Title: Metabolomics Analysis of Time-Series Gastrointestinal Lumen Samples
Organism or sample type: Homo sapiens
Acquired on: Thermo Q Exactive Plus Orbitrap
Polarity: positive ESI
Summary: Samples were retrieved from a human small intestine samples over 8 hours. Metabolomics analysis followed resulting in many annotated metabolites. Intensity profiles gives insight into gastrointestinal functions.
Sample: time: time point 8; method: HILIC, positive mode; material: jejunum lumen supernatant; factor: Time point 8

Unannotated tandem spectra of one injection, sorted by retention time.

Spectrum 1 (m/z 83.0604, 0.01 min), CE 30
```text
#1 {56.0498, 21}
#2 {83.0604, 1000}
```

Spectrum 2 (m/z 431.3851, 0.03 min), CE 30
```text
#1 {67.0546, 682}
#2 {73.5005, 695}
#3 {95.0859, 1000}
#4 {105.7103, 662}
#5 {139.5544, 688}
#6 {163.1488, 828}
```

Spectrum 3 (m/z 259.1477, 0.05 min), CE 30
```text
#1 {65.9514, 902}
#2 {95.8254, 781}
#3 {116.0589, 913}
#4 {152.3731, 1000}
```

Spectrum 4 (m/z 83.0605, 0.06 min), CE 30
```text
#1 {56.0498, 18}
#2 {83.0605, 1000}
```

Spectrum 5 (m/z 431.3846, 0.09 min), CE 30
```text
#1 {50.9868, 463}
#2 {81.0699, 604}
#3 {95.0859, 1000}
#4 {121.8751, 420}
#5 {377.0712, 436}
```

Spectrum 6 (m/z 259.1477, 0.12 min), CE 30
```text
#1 {54.6933, 822}
#2 {59.2647, 862}
#3 {59.3987, 829}
#4 {70.1884, 764}
#5 {86.0418, 961}
#6 {135.4597, 915}
#7 {180.7185, 1000}
#8 {245.7747, 936}
```

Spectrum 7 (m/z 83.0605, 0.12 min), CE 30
```text
#1 {56.0498, 22}
#2 {83.0604, 1000}
```

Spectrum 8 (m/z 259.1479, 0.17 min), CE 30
```text
#1 {56.1164, 715}
#2 {70.2124, 782}
#3 {72.2925, 809}
#4 {136.1707, 804}
#5 {178.6785, 969}
#6 {187.0620, 854}
#7 {204.7354, 808}
#8 {227.9737, 1000}
```

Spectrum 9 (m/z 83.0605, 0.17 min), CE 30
```text
#1 {56.0498, 19}
#2 {83.0605, 1000}
```

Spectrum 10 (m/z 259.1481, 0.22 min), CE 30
```text
#1 {60.0220, 1000}
#2 {90.1202, 821}
#3 {130.8845, 847}
```

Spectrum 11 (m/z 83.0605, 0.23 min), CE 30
```text
#1 {56.0498, 19}
#2 {83.0605, 1000}
```

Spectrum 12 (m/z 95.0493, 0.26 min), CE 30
```text
#1 {67.0545, 362}
#2 {95.0493, 1000}
```

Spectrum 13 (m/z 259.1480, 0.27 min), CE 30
```text
#1 {53.7356, 725}
#2 {93.7106, 656}
#3 {153.5619, 709}
#4 {199.5472, 1000}
#5 {255.8649, 679}
```

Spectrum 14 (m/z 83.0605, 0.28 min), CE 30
```text
#1 {56.0499, 21}
#2 {83.0605, 1000}
```

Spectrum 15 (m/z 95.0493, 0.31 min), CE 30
```text
#1 {67.0546, 273}
#2 {95.0495, 1000}
```

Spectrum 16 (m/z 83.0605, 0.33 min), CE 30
```text
#1 {56.0498, 21}
#2 {83.0605, 1000}
```

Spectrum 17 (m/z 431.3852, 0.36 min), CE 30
```text
#1 {56.0731, 287}
#2 {81.0698, 1000}
#3 {83.0854, 445}
#4 {95.0854, 506}
#5 {151.0926, 332}
#6 {228.1958, 373}
#7 {245.1803, 340}
```

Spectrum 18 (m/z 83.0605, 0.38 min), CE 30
```text
#1 {56.0499, 22}
#2 {83.0605, 1000}
```

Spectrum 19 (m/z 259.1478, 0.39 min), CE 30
```text
#1 {73.5940, 835}
#2 {82.9604, 819}
#3 {84.4647, 876}
#4 {100.7346, 787}
#5 {118.6956, 894}
#6 {202.0527, 1000}
#7 {205.7016, 889}
```

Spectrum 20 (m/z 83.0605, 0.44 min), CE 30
```text
#1 {56.0499, 19}
#2 {83.0605, 1000}
```

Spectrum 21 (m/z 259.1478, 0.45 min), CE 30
```text
#1 {59.1534, 527}
#2 {114.4042, 518}
#3 {114.7103, 597}
#4 {164.9926, 555}
#5 {199.5531, 1000}
```

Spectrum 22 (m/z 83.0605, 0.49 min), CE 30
```text
#1 {56.0498, 23}
#2 {83.0605, 1000}
```

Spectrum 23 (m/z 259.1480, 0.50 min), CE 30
```text
#1 {69.4461, 448}
#2 {69.5885, 513}
#3 {102.9122, 420}
#4 {114.9812, 466}
#5 {139.3883, 488}
#6 {199.5587, 1000}
```

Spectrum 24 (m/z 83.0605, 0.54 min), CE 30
```text
#1 {56.0499, 21}
#2 {83.0605, 1000}
```

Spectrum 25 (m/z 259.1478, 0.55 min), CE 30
```text
#1 {51.1402, 516}
#2 {59.5724, 473}
#3 {61.5434, 583}
#4 {65.6403, 486}
#5 {103.0386, 619}
#6 {162.1476, 530}
#7 {192.7564, 730}
#8 {199.5465, 1000}
#9 {254.8316, 521}
```

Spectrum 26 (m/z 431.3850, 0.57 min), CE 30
```text
#1 {67.0542, 544}
#2 {81.0698, 753}
#3 {95.0856, 1000}
#4 {97.1009, 534}
#5 {102.9224, 485}
#6 {109.1010, 506}
#7 {172.0610, 623}
#8 {175.1490, 525}
#9 {182.0129, 512}
#10 {228.1972, 790}
```

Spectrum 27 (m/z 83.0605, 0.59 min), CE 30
```text
#1 {56.0498, 20}
#2 {83.0605, 1000}
```

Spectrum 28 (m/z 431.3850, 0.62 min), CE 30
```text
#1 {81.0698, 739}
#2 {84.9958, 449}
#3 {95.0856, 1000}
#4 {182.9241, 511}
#5 {199.1942, 491}
#6 {228.1974, 831}
```

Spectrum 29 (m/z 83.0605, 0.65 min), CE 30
```text
#1 {56.0498, 19}
#2 {83.0605, 1000}
```

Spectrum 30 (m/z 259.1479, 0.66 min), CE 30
```text
#1 {51.6334, 505}
#2 {58.8079, 530}
#3 {60.4799, 524}
#4 {85.5088, 577}
#5 {126.7961, 546}
#6 {197.3004, 636}
#7 {199.5543, 1000}
```

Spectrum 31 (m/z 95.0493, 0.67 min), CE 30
```text
#1 {67.0545, 291}
#2 {95.0494, 1000}
```

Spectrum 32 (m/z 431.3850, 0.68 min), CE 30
```text
#1 {67.0544, 673}
#2 {81.0700, 856}
#3 {83.0854, 658}
#4 {95.0858, 873}
#5 {107.0855, 698}
#6 {131.0856, 483}
#7 {173.1318, 576}
#8 {228.1959, 1000}
#9 {339.9238, 470}
```

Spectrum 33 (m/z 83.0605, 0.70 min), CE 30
```text
#1 {56.0498, 23}
#2 {83.0605, 1000}
```

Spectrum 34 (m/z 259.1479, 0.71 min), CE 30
```text
#1 {57.3862, 422}
#2 {77.3087, 447}
#3 {80.3900, 484}
#4 {80.4430, 454}
#5 {88.9629, 554}
#6 {146.9565, 527}
#7 {161.8537, 494}
#8 {199.5520, 1000}
#9 {220.4975, 427}
```

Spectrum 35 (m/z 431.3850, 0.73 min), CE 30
```text
#1 {59.9900, 404}
#2 {81.0702, 994}
#3 {93.0701, 514}
#4 {95.0860, 1000}
#5 {103.8896, 487}
#6 {144.0632, 382}
#7 {175.1487, 854}
#8 {304.1714, 490}
```

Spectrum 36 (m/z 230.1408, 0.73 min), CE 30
```text
#1 {124.0871, 32}
#2 {170.8042, 14}
#3 {177.9485, 13}
#4 {199.2393, 46}
#5 {230.1405, 1000}
```

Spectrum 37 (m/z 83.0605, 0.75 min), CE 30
```text
#1 {56.0498, 23}
#2 {83.0605, 1000}
```

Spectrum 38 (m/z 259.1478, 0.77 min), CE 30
```text
#1 {61.9981, 917}
#2 {183.0852, 1000}
#3 {197.1711, 922}
#4 {200.9533, 917}
```

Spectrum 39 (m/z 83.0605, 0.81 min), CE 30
```text
#1 {56.0498, 23}
#2 {83.0605, 1000}
```

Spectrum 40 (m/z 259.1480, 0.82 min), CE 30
```text
#1 {60.4851, 555}
#2 {62.0974, 602}
#3 {62.8944, 540}
#4 {71.3856, 441}
#5 {79.3479, 547}
#6 {104.6823, 488}
#7 {117.8765, 522}
#8 {199.5557, 1000}
#9 {254.7761, 583}
```

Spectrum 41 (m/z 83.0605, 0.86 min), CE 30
```text
#1 {56.0499, 20}
#2 {83.0605, 1000}
```

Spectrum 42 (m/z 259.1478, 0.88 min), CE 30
```text
#1 {53.1408, 590}
#2 {53.7836, 553}
#3 {85.1912, 523}
#4 {85.9465, 610}
#5 {104.6167, 737}
#6 {105.3367, 646}
#7 {199.2451, 1000}
```

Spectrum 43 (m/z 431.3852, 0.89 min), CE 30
```text
#1 {62.0377, 281}
#2 {81.0700, 1000}
#3 {87.1104, 266}
#4 {95.0856, 426}
#5 {97.1015, 326}
#6 {107.0856, 328}
#7 {131.0861, 324}
#8 {158.1159, 270}
#9 {173.1329, 385}
#10 {197.1633, 866}
```

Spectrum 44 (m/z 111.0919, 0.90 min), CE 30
```text
#1 {70.0652, 204}
#2 {111.0919, 1000}
```

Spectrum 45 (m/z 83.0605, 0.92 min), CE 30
```text
#1 {56.0498, 22}
#2 {83.0605, 1000}
```

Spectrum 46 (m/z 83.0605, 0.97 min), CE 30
```text
#1 {56.0498, 18}
#2 {83.0605, 1000}
```

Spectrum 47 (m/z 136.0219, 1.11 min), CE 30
```text
#1 {109.0107, 14}
#2 {136.0219, 1000}
```

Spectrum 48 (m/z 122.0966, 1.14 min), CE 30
```text
#1 {79.0543, 13}
#2 {122.0966, 1000}
```

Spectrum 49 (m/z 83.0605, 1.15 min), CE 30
```text
#1 {56.0499, 23}
#2 {83.0605, 1000}
```

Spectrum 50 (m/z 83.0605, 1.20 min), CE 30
```text
#1 {56.0499, 22}
#2 {83.0605, 1000}
```

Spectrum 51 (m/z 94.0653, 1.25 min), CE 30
```text
#1 {67.0546, 9}
#2 {94.0653, 1000}
```

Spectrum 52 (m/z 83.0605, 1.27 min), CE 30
```text
#1 {56.0499, 25}
#2 {83.0605, 1000}
```

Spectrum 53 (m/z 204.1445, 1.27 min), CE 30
```text
#1 {51.0340, 8}
#2 {51.0371, 7}
#3 {116.1089, 5}
#4 {144.1041, 133}
#5 {204.1445, 1000}
```

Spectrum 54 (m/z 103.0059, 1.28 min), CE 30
```text
#1 {75.9950, 80}
#2 {103.0059, 1000}
```

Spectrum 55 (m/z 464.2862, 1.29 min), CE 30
```text
#1 {129.0553, 176}
#2 {147.0654, 224}
#3 {201.1126, 1000}
#4 {297.1246, 536}
#5 {464.2856, 151}
```

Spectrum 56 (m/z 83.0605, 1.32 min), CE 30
```text
#1 {56.0499, 20}
#2 {83.0605, 1000}
```

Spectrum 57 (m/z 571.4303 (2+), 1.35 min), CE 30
```text
#1 {85.1013, 167}
#2 {87.0442, 130}
#3 {89.0599, 1000}
#4 {133.0862, 517}
#5 {177.1126, 314}
#6 {199.1244, 51}
#7 {221.1386, 135}
#8 {238.0583, 34}
#9 {620.9553, 34}
#10 {877.4667, 42}
```

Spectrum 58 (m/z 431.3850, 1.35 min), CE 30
```text
#1 {81.0698, 1000}
#2 {93.0275, 614}
#3 {97.0639, 578}
#4 {150.0547, 722}
```

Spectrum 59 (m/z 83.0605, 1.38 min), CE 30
```text
#1 {56.0498, 20}
#2 {83.0605, 1000}
```

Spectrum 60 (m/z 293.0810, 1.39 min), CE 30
```text
#1 {95.0854, 562}
#2 {134.9335, 590}
#3 {167.0339, 644}
#4 {168.0662, 1000}
#5 {213.0337, 818}
#6 {248.0210, 565}
```
